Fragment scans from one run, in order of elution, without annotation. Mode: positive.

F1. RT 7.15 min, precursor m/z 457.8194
285.2814;100% 133.0825;95% 377.2089;79% 177.1134;75% 254.1494;70% 89.0559;68% 437.2338;63% 449.3188;63% 325.2713;60% 450.3105;60% 127.1503;58% 243.1188;58% 401.2534;58% 97.0971;54% 289.1498;54% 371.2208;54% 374.7977;54% 111.1156;53% 210.1159;53% 351.2006;53% 221.1425;51% 352.7513;51% 421.3202;51% 447.3397;51% 100.9974;49% 165.0543;49% 176.9431;49% 257.1585;49%

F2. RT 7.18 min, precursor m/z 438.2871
438.2874;100% 329.6923;9% 133.0844;7% 435.7821;7% 427.7977;7% 126.1351;6% 177.1178;6% 436.3103;6% 89.0603;5% 318.6965;5% 329.1730;5% 276.1570;5% 167.0639;5% 285.2756;5% 347.1969;5% 176.0992;5% 177.0704;5% 254.1528;5% 166.0923;4% 83.0879;4% 90.0637;4% 111.1178;4% 178.1187;4% 435.2793;4% 383.2811;4% 141.1581;4% 210.1132;4% 295.2365;4%

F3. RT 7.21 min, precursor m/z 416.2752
416.2753;100% 254.1399;42% 205.9482;21% 89.0414;16% 141.1651;16% 323.2595;16% 413.7555;16% 276.1998;15% 307.1744;15% 399.1977;15% 383.0352;14% 133.0856;12% 220.9383;12% 283.1803;11% 197.0665;9%

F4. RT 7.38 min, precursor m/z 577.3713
577.3742;100% 359.8788;29% 575.4167;23% 145.1227;20% 325.2716;20% 565.1724;19% 155.0659;18% 211.2521;18% 479.4136;15% 501.3979;15% 527.3420;15% 574.8724;15% 331.3553;14% 544.3845;14% 441.2284;14% 177.1128;12% 435.3000;12% 506.8381;12% 514.6104;12% 561.4149;12% 574.3657;12% 299.3053;11% 421.2552;11% 380.8171;10% 556.0344;10% 570.3066;10%

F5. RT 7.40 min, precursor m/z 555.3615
555.3600;100% 221.1426;18% 508.3228;13% 552.8580;13% 321.9433;10% 233.0680;10% 411.3085;10% 97.1050;9% 213.8825;9% 247.0376;9% 352.8935;9% 528.9390;9% 457.3140;8% 553.4918;8% 133.0856;8% 344.3268;8% 520.5406;8% 359.8748;8% 374.7670;8% 177.1127;7% 514.0681;7% 359.3272;7% 377.2170;7% 471.1471;7% 306.8699;7% 361.2816;7% 538.4483;7%

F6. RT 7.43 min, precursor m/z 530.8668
469.3460;100% 116.0821;88% 89.0846;79% 133.0901;79% 530.8732;79% 210.1158;76% 441.3199;76% 287.1417;60% 320.1875;60% 413.2532;60% 472.1545;57% 334.1312;52% 506.6985;52% 355.2541;50% 473.3106;50% 482.8201;45% 391.1690;33% 485.7169;33%

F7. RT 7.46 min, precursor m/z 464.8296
133.0875;100% 177.1145;98% 351.2036;69% 464.8336;53% 307.6799;48% 166.0845;44% 232.1357;41% 377.2080;41% 141.1723;40% 85.0995;39% 189.0400;34% 276.1602;34% 211.2433;33% 352.2094;33% 333.1775;32% 133.0673;31% 91.0674;29% 215.0871;29% 301.1997;29% 309.1978;29% 414.3051;29% 436.2436;29% 453.8372;28% 210.1074;27% 214.9966;27% 227.1053;27% 254.1433;27% 275.2707;27%

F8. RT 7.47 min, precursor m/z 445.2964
445.2946;100% 210.1622;20% 434.8056;17% 89.0635;15% 177.1102;15% 434.3324;15% 353.2155;14% 85.1022;13% 158.1161;13% 380.8015;12% 436.2311;12% 97.1011;11% 333.1811;11% 144.0762;10% 232.1297;10% 420.7239;10% 434.3051;10% 175.0911;10% 307.1736;10% 311.2217;10% 329.6825;10% 113.1189;10% 437.2363;10% 442.8235;9% 385.3111;8% 421.2510;8% 290.9917;7% 415.2519;7%

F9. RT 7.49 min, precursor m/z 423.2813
423.2820;100% 177.1157;23% 175.0966;15% 97.0973;14% 89.0607;13% 188.1022;13% 219.1249;13% 307.1671;13% 153.1600;11% 400.9949;11% 298.1663;10% 283.1574;10% 303.1594;10% 354.8084;10% 283.1808;8% 397.2908;7% 421.2760;7% 397.0447;6%

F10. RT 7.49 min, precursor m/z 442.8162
89.0575;100% 375.1995;71% 435.3046;69% 177.1135;67% 155.0983;65% 329.1913;64% 89.0359;62% 434.3170;62% 419.2185;60% 408.0201;58% 211.2407;55% 434.7937;55% 97.1039;53% 377.2077;53% 85.1004;51% 334.1855;51% 439.8578;51% 441.2173;51% 229.1057;49% 289.1673;49% 223.0275;47% 325.2755;47% 287.1558;45% 327.1783;45% 337.1738;45% 166.0873;42%

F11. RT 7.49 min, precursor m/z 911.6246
911.6222;100% 125.1352;26% 225.1112;25% 209.0006;24% 164.9805;21% 313.0058;20% 850.4536;19% 890.8672;19% 826.7233;18% 294.7511;16% 889.9877;16% 212.2347;15% 303.1525;15% 598.2780;15% 907.6855;15% 655.3665;14% 795.5190;14% 704.5034;13% 486.8994;11% 895.9089;11% 240.1475;11% 878.0096;11% 529.3018;10% 702.1743;10% 761.7569;10% 818.7548;10% 908.6863;10% 639.3553;9%

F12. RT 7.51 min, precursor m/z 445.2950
445.2961;100% 443.3092;28% 411.3620;25% 107.0704;24% 384.2923;24% 391.1742;22% 333.1854;21% 133.0882;20% 429.3754;20% 393.2052;19% 442.7867;19% 90.0650;18% 437.2442;18% 329.6871;17% 419.2229;15% 421.2273;15% 167.0307;14% 383.2662;14% 303.1423;14% 325.8111;14% 328.8159;14% 399.2305;14% 443.2184;14% 400.8557;12% 158.9589;12% 286.8086;12% 385.2571;8% 441.8234;7%

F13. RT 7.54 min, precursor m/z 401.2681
401.2670;100% 318.8744;45% 399.1822;45% 133.0926;44% 296.2777;42% 365.3016;38% 327.7979;35% 379.3148;35% 399.3184;33% 365.1646;29% 375.1915;29% 385.7414;29% 383.1916;24%

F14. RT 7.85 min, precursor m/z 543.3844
543.3811;100% 447.8289;27% 243.0973;23% 276.9485;23% 233.1686;22% 438.9892;20% 472.2548;20% 523.6718;20% 82.9482;19% 325.1999;19% 483.3637;19% 539.8730;17% 452.7902;15% 306.9016;14% 540.4238;14% 506.4438;12% 337.6967;11% 352.7368;11% 540.3776;10% 365.7356;7%

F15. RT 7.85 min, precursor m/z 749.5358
749.5391;100% 414.7975;15% 684.7421;15% 661.1496;12% 441.2827;11% 137.0572;9% 630.4730;9% 689.4925;9% 746.5364;9% 629.4033;8% 649.4551;8% 745.5682;8% 444.2790;8% 401.7485;7% 652.6462;7% 685.0027;7% 287.1555;7% 629.5132;7% 569.9500;6% 629.4683;6% 746.6616;6% 669.5276;6% 715.4441;5% 473.2765;5% 747.4781;5% 386.7314;3% 745.2746;3%

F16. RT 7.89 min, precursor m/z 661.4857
661.4880;100% 117.0928;34% 233.1728;10% 243.9238;10% 604.4156;10% 136.0588;9% 178.1133;9% 117.0777;9% 234.1760;9% 244.1635;9% 177.1339;8% 347.2115;8% 591.4431;8% 215.1542;8% 440.9688;8% 574.5850;7% 658.4520;6% 255.1187;6% 503.2798;6% 321.2219;6% 399.2733;6% 505.3191;6% 563.3792;6% 175.1306;6% 291.2260;6% 539.4238;6% 542.4066;6% 439.2017;5%

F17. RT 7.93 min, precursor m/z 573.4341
573.4332;100% 121.0391;14% 359.3620;13% 549.5084;12% 342.7773;11% 507.6910;11% 496.6505;9% 176.1048;8% 176.0651;8% 204.1322;8% 300.8754;8% 469.3430;7% 226.9466;7% 344.8155;6% 554.6321;5% 472.9783;2%

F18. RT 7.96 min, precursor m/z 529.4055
529.4070;100% 481.9900;13% 259.0369;12% 308.7920;12% 113.0597;11% 278.8376;10% 465.4075;9% 478.8647;8% 486.3457;8% 526.3870;7% 309.9514;5%

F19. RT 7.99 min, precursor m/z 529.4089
529.4043;100% 209.9025;12% 184.8902;11% 147.1159;10% 257.2002;7% 527.4334;7% 526.7019;6% 501.8067;6% 448.7225;5% 447.7149;5% 226.9583;4% 526.3729;4% 526.9350;3%

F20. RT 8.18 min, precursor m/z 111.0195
100.9574;100%

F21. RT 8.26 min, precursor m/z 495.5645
495.5695;100% 281.2032;38% 177.1180;31% 493.2335;29% 477.3051;27% 280.8727;25% 140.9569;23% 233.0953;22% 329.2449;21% 456.3434;21% 467.7684;18% 493.5564;14% 493.4237;12% 430.9933;11%

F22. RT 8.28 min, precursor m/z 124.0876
124.0890;100% 123.0908;29% 124.0383;27% 123.9594;17% 124.1190;14% 123.8640;10%

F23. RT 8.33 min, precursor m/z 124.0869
124.0873;100% 124.0346;14%

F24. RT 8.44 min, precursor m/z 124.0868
124.0875;100% 123.0902;25% 124.0355;24% 124.3675;9%

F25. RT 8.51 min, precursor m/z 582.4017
582.4019;100% 115.1128;23% 173.1533;13% 579.4404;10% 272.1932;8% 349.2852;8% 347.2734;8% 231.1869;8% 157.1234;7% 414.7081;7% 303.0965;7% 487.3117;7% 115.1314;6% 173.1858;6% 371.2094;6% 572.4055;6% 117.1014;6% 281.1833;6% 302.2269;6% 436.4223;6% 514.8044;6% 158.9862;5% 505.3375;5% 214.1505;5% 579.9028;5% 488.3189;5% 563.3745;5%

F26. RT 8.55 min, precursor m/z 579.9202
173.1531;100% 115.1110;78% 243.1718;67% 545.3654;55% 175.1386;54% 316.2766;51% 545.9934;49% 372.2463;46% 174.1648;45% 214.1536;45% 485.3445;42% 561.3881;42% 571.4152;40% 115.0760;39% 284.8116;39% 327.2032;39% 389.2616;39% 503.3114;39% 173.1204;36% 80.9471;33% 210.0988;31% 362.7823;31% 487.3252;31% 571.3819;31% 158.9511;30% 518.7297;30% 327.7617;28% 357.1978;28%

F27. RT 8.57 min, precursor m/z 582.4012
582.4033;100% 115.1145;34% 173.1527;29% 559.3833;26% 301.2172;21% 117.0950;18% 283.2544;17% 432.6866;17% 445.3292;17% 159.1370;15% 441.7140;15% 174.1597;15% 282.2365;14% 119.0795;14% 173.1781;14% 503.3205;13% 233.1626;12% 307.1425;12% 190.8956;11% 203.0522;11% 240.8206;11%

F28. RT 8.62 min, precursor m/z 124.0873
124.0879;100% 93.9501;14%

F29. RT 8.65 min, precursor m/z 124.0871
124.0872;100% 123.0935;31% 124.0389;16%

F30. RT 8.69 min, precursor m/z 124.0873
124.0864;100% 97.0736;15%

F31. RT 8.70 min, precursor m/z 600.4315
115.1138;100% 173.1575;66% 117.0931;52% 175.1325;48% 214.1534;45% 101.0968;41% 487.3192;37% 366.2840;29% 231.1929;27% 243.1640;27% 234.1913;26% 81.0305;23% 232.2024;23% 267.0399;23% 291.2159;23% 506.3269;23% 487.2922;21% 501.3294;21% 544.3331;21% 157.1310;20% 369.2783;20% 467.3079;20% 174.1621;20% 427.2519;20% 247.8584;19% 255.1601;19% 311.2321;19% 331.2464;19%

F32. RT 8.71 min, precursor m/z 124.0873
124.0873;100% 124.0369;27% 123.0884;15% 124.1323;15% 123.1557;10%

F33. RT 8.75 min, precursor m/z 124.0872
124.0874;100% 124.0391;15% 124.0430;15% 124.1124;10% 123.0652;8% 123.0851;8%

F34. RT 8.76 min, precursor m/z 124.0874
124.0869;100% 124.1168;16% 123.0893;16% 124.0369;12% 123.9625;9%

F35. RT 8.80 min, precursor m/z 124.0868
124.0858;100% 123.0930;16% 123.9749;11% 124.0547;9% 123.9571;9%

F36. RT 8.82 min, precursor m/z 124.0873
124.0873;100% 124.1281;12% 124.0349;11% 123.0847;10% 124.0635;8% 124.1591;8%

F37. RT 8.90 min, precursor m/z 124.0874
124.0874;100% 105.9460;8%

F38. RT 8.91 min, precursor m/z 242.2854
153.1672;100% 107.9622;33% 112.9410;29%

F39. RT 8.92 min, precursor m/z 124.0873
124.0868;100% 83.0624;8%

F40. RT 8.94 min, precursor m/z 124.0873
124.0866;100% 123.0906;18% 123.0607;10% 124.0347;10% 123.9881;9% 123.9623;9% 124.1412;8%

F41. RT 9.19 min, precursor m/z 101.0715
101.0712;100% 80.8487;5%

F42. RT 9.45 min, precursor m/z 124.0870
124.0892;100% 123.0927;13% 124.0309;6% 123.0584;4% 124.1366;4% 123.9459;4%

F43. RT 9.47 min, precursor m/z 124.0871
124.0878;100% 83.0603;6%

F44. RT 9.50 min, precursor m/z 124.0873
124.0874;100% 123.0940;12% 123.9658;7% 124.0412;6% 123.9104;5%

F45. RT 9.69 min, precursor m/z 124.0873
124.0881;100% 123.8754;10% 124.1194;10% 123.0943;9% 123.0766;6%

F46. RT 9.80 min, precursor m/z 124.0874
124.0871;100% 113.9978;2%

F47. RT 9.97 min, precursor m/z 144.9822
144.9806;100% 121.9674;97% 131.9540;26% 85.0452;26% 123.9645;23% 103.9548;21% 120.9775;17% 126.9494;15%

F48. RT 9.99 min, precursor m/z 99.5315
97.0299;100% 79.0186;93% 88.0224;76% 96.0052;50% 83.9943;45% 97.0109;37% 97.9842;37% 87.9268;36% 97.9526;30% 84.9442;20%

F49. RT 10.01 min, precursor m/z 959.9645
959.9694;100% 809.9451;25% 853.5506;22% 90.9780;18% 510.9575;15% 169.8708;13% 622.6515;12% 466.3312;12% 558.9778;11% 254.1146;11% 356.1896;10% 828.6930;8% 957.9916;8% 863.6047;7% 852.3816;6% 653.8675;5% 414.0230;3%

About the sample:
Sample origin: Homo sapiens
Instrument: maXis
Preparation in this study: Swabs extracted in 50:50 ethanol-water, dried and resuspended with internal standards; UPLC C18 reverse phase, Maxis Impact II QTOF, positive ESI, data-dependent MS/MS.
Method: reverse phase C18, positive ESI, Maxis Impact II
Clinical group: healthy
Material: skin swab, lower back
Time: Week 7
Study: Lululemon clothes study
Keywords: clothes, beauty
Accession: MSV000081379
